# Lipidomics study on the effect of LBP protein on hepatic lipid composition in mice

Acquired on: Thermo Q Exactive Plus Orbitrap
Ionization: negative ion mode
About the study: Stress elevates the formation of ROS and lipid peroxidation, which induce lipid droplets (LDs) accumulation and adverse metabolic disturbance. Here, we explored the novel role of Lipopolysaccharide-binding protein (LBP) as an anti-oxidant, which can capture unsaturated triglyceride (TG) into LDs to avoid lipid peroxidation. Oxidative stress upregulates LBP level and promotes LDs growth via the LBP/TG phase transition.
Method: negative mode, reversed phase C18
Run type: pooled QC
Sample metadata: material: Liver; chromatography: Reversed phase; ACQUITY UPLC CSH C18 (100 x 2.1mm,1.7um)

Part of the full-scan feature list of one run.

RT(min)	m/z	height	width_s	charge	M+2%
0.20	336.856	1.6e5	6	-	-
0.88	769.174	7.0e5	5	-	-
0.90	469.018	1.0e6	6	-	-
0.90	1043.302	7.4e5	4	-	-
0.90	597.094	6.1e5	6	-	-
0.90	445.070	4.2e5	11	-	-
0.92	330.044	8.4e5	5	-	-
0.92	686.131	7.2e5	4	-	-
0.92	827.263	7.1e5	7	-	-
0.92	301.541	6.5e5	9	-	-
0.92	423.030	5.7e5	4	-	-
0.92	775.167	4.5e5	5	-	-
0.92	421.032	4.2e5	4	-	-
0.92	858.212	3.2e5	7	-	-
0.94	609.186	1.0e6	5	-	-
0.94	226.994	9.9e5	4	-	-
0.94	383.117	9.5e5	9	-	-
0.94	512.265	7.8e5	7	-	-
0.94	321.042	7.4e5	7	-	-
0.94	771.238	5.9e5	5	-	-
0.94	623.096	5.6e5	5	-	-
0.94	337.075	5.3e5	8	-	-
0.94	702.105	5.0e5	5	-	-
0.94	618.154	4.8e5	11	-	-
0.94	429.123	4.7e5	9	-	-
0.94	324.984	4.5e5	4	-	-
0.94	683.222	3.7e5	9	-	-
0.94	489.143	3.5e5	5	-	-
0.94	376.099	3.1e5	5	-	-
0.95	302.064	8.1e5	4	-	-
0.95	795.176	7.8e5	10	1	-
0.95	392.085	6.7e5	5	-	-
0.95	208.983	6.4e5	4	-	-
0.95	395.093	6.4e5	4	-	-
0.95	286.058	6.3e5	7	-	-
0.95	534.107	6.3e5	7	-	-
0.95	218.101	6.0e5	7	-	-
0.95	425.127	6.0e5	8	-	-
0.95	696.159	5.9e5	8	-	-
0.95	323.086	5.7e5	7	-	-
0.95	712.133	5.6e5	6	-	-
0.95	282.082	5.4e5	7	-	-
0.95	430.041	4.1e5	6	-	-
0.95	268.068	2.8e5	8	-	-
0.95	202.034	2.4e5	9	-	-
0.97	286.976	9.6e5	8	-	-
0.97	298.021	9.1e5	4	-	-
0.97	461.044	6.4e5	7	-	-
0.97	550.081	5.9e5	8	-	-
0.97	487.174	5.9e5	6	-	-
0.97	214.047	5.8e5	8	-	-
0.97	281.086	5.6e5	8	-	-
0.97	409.093	4.9e5	7	-	-
0.97	325.039	4.8e5	5	-	-
0.97	414.067	4.3e5	7	-	-
0.97	302.099	4.1e5	11	-	-
0.97	450.125	4.1e5	4	-	-
0.97	549.189	3.9e5	6	-	-
0.97	313.994	3.5e5	6	-	-
0.97	263.075	3.5e5	9	-	-
0.97	701.111	3.4e5	13	-	-
0.97	471.132	2.6e5	12	-	-
0.97	216.005	2.6e5	14	-	-
0.97	443.137	2.4e5	9	-	-
0.99	278.091	8.7e5	4	-	-
0.99	351.032	7.3e5	9	-	-
0.99	328.105	6.1e5	5	-	-
0.99	344.133	5.8e5	6	-	-
0.99	266.087	5.1e5	6	-	-
0.99	219.012	4.5e5	8	-	-
0.99	207.967	4.4e5	9	-	-
0.99	294.082	4.3e5	8	-	-
0.99	419.019	3.7e5	9	-	-
0.99	340.122	3.0e5	4	-	-
0.99	323.096	2.9e5	12	-	-
0.99	327.091	2.9e5	10	-	-
0.99	311.048	2.4e5	8	-	-
0.99	242.078	2.3e5	12	-	-
0.99	386.128	2.2e5	6	-	-
1.01	211.080	7.2e5	7	-	-
1.01	277.121	4.9e5	8	-	-
1.01	276.075	4.7e5	8	-	-
1.01	263.038	4.5e5	8	-	-
1.01	236.019	4.4e5	6	-	-
1.01	620.293	3.7e5	6	-	-
1.01	634.129	3.5e5	11	-	-
1.01	299.096	3.1e5	5	-	-
1.01	425.068	2.9e5	6	-	-
1.01	359.915	2.7e5	8	-	-
1.01	283.101	2.3e5	6	-	-
1.01	484.173	2.0e5	8	-	-
1.03	297.111	5.0e5	8	-	-
1.03	443.876	2.8e5	9	-	-
1.03	495.889	2.0e5	8	-	-
1.03	605.157	1.9e5	5	-	-
1.03	579.850	1.6e5	8	-	-
1.03	411.928	1.4e5	6	-	-
1.03	404.184	1.3e5	5	-	-
1.03	247.061	1.3e5	8	-	-
1.05	242.174	8.2e5	11	1	-
1.05	251.993	1.8e5	8	-	-
1.05	287.221	1.4e5	37	-	-
1.05	663.811	1.2e5	8	-	-
1.05	228.159	1.1e5	8	-	-
1.07	201.036	7.1e5	12	-	-
1.07	595.824	1.8e5	9	-	-
1.07	527.837	1.7e5	9	-	-
1.07	476.880	1.4e5	14	-	-
1.07	515.099	1.3e5	12	-	-
1.07	679.785	1.1e5	5	-	-
1.07	518.954	1.0e5	8	-	-
1.07	706.981	1.0e5	5	-	-
1.07	573.212	7.8e4	10	-	-
1.09	348.893	5.1e5	19	-	-
1.09	484.868	2.2e5	18	-	-
1.09	652.790	1.6e5	18	-	-
1.09	752.724	1.3e5	12	-	-
1.09	376.946	1.0e5	18	-	-
1.09	450.827	9.9e4	15	-	-
1.09	297.168	9.0e4	11	-	-
1.09	712.789	7.9e4	10	-	-
1.12	533.309	7.3e5	11	1	-
1.12	280.906	4.8e5	20	-	-
1.12	432.854	4.6e5	16	-	-
1.12	264.933	4.4e5	24	-	-
1.12	500.841	3.9e5	17	-	-
1.12	584.803	3.4e5	13	-	-
1.12	577.335	3.1e5	10	1	-
1.12	416.880	3.1e5	20	-	-
1.12	332.920	2.8e5	29	-	-
1.12	600.777	2.8e5	16	-	-
1.12	668.764	2.4e5	14	-	-
1.12	296.880	2.4e5	16	-	-
1.12	568.829	2.0e5	16	-	-
1.12	392.920	1.8e5	13	-	-
1.12	329.231	1.8e5	16	-	-
1.12	616.750	1.7e5	12	-	-
1.12	408.893	1.7e5	14	-	-
1.12	518.814	1.5e5	12	-	-
1.12	602.776	1.4e5	13	-	-
1.12	324.932	1.3e5	18	-	-
1.12	736.751	1.3e5	10	-	-
1.12	534.788	1.2e5	16	-	-
1.12	405.262	1.2e5	10	-	-
1.12	544.867	1.2e5	18	-	-
1.12	400.907	1.0e5	31	-	-
1.12	670.763	1.0e5	11	-	-
1.12	292.985	9.8e4	11	-	-
1.12	586.802	9.8e4	12	-	-
1.14	516.815	4.6e5	17	-	-
1.14	451.267	3.7e5	11	1	-
1.14	448.828	3.3e5	17	-	-
1.14	532.789	3.0e5	15	-	-
1.14	380.841	2.1e5	15	-	-
1.14	217.010	2.1e5	15	-	-
1.14	431.167	2.0e5	10	1	-
1.14	684.738	1.9e5	14	-	-
1.14	257.138	1.7e5	17	-	-
1.14	686.736	1.1e5	11	-	-
1.14	548.763	9.4e4	11	-	-
1.14	460.907	9.3e4	18	-	-
1.14	212.919	9.1e4	13	-	-
1.14	223.132	8.5e4	14	-	-
1.14	820.710	8.5e4	11	-	-
1.14	382.839	7.6e4	11	-	-
1.16	420.248	6.2e5	10	1	-
1.16	364.867	4.9e5	17	-	-
1.16	271.096	4.3e5	10	-	-
1.16	464.274	4.3e5	10	1	-
1.16	374.242	4.1e5	10	1	-
1.16	491.239	2.6e5	11	1	-
1.16	308.959	1.5e5	15	-	-
1.16	464.802	1.4e5	12	-	-
1.16	475.265	1.3e5	11	-	-
1.16	488.235	1.1e5	10	-	-
1.16	700.712	1.0e5	8	-	-
1.16	340.906	9.8e4	12	-	-
1.16	434.852	9.1e4	15	-	-
1.16	353.231	8.3e4	15	-	-
1.16	636.816	8.3e4	24	-	-
1.16	282.904	8.1e4	14	-	-
1.16	559.226	7.7e4	11	-	-
1.19	560.842	1.4e5	15	-	-
1.19	492.855	1.3e5	16	-	-
1.19	366.865	1.3e5	16	-	-
1.19	393.226	1.1e5	18	-	-
1.19	644.803	9.2e4	14	-	-
1.19	576.816	8.6e4	11	-	-
1.19	510.798	8.1e4	18	-	-
1.21	267.112	2.8e5	12	1	-
1.21	501.320	2.1e5	11	1	-
1.21	385.221	1.1e5	11	-	-
1.23	407.278	6.6e5	15	1	-
1.23	309.169	4.5e5	10	1	-
1.23	395.241	4.4e5	10	1	-
1.23	239.127	3.5e5	21	1	-
1.23	236.104	2.8e5	10	-	-
1.23	221.153	2.1e5	8	-	-
1.23	474.195	1.2e5	8	1	-
1.23	646.772	1.1e5	22	-	-
